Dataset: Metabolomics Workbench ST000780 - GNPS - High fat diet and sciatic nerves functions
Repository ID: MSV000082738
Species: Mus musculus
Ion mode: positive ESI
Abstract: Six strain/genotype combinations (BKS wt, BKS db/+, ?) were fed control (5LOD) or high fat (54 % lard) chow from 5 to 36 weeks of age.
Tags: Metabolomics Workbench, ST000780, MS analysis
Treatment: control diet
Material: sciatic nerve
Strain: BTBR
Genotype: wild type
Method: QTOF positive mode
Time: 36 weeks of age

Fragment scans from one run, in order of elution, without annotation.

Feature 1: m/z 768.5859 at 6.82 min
184.073 310
627.532 330
760.581 999
768.582 797

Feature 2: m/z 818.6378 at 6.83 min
184.073 161
633.578 54
677.547 37
760.583 999

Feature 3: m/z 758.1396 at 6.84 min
124.999 42
184.073 999
185.076 37
733.626 37
736.570 54
737.579 40
738.566 40
739.596 36

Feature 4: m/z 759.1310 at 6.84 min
184.073 999
185.077 118
339.300 38
605.551 41
734.558 53
734.590 50
734.601 48
735.556 39
735.581 34
740.601 52
756.541 106
757.559 78

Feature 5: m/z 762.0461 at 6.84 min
86.098 33
125.000 72
184.073 999
185.076 295
759.142 43

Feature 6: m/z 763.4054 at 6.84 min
125.000 31
184.074 999
185.077 438
186.078 314
187.082 41
584.564 33
761.144 53

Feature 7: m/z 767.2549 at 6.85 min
184.072 334
184.082 68
339.284 62
584.519 121
625.533 209
626.509 999
626.556 293
760.566 405
761.607 439
765.109 93

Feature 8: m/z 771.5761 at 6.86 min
184.073 192
262.253 113
263.256 81
561.539 46
572.537 56
573.541 281
575.560 35
590.547 59
591.551 342
599.498 81
630.539 66
723.492 118
753.603 999
760.579 757
761.583 95
762.588 64
763.590 58
764.595 33

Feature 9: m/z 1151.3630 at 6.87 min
184.071 73
599.500 31
723.481 63
760.579 756
761.583 111
782.563 999
783.568 118
1151.352 222

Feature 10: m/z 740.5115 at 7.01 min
120.966 44
164.006 103
250.254 105
252.271 44
264.267 329
265.258 52
269.225 49
282.279 47
313.281 39
361.271 126
362.275 269
363.275 232
378.277 89
379.280 207
380.281 101
441.235 58
485.288 70
548.534 119
560.498 42
560.538 599
562.555 66
577.514 310
577.555 37
578.543 136
578.571 122
585.526 265
598.528 131
599.470 104
599.511 999
604.538 49
681.469 42
697.475 370
697.506 47
719.529 64
722.542 43
738.188 54

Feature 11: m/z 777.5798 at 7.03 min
184.073 999
185.075 46
361.274 85
362.274 75
364.262 170
365.264 115
387.289 672
388.292 827
389.264 47
389.304 71
390.275 402
390.311 75
391.279 258
413.304 264
414.308 403
416.290 77
417.296 53
510.291 34
511.305 54
591.579 48
592.574 327
635.542 46
636.539 763
719.573 71
742.602 34
759.539 41
759.562 69
760.601 85

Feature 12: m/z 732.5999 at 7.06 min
184.073 999
185.076 57
284.295 44
285.242 60
285.297 41
311.257 131
313.274 422
339.288 68
535.507 892
550.551 87
551.556 179
552.560 460
553.517 632
568.564 117
569.569 246
570.571 718
577.516 43
591.533 126
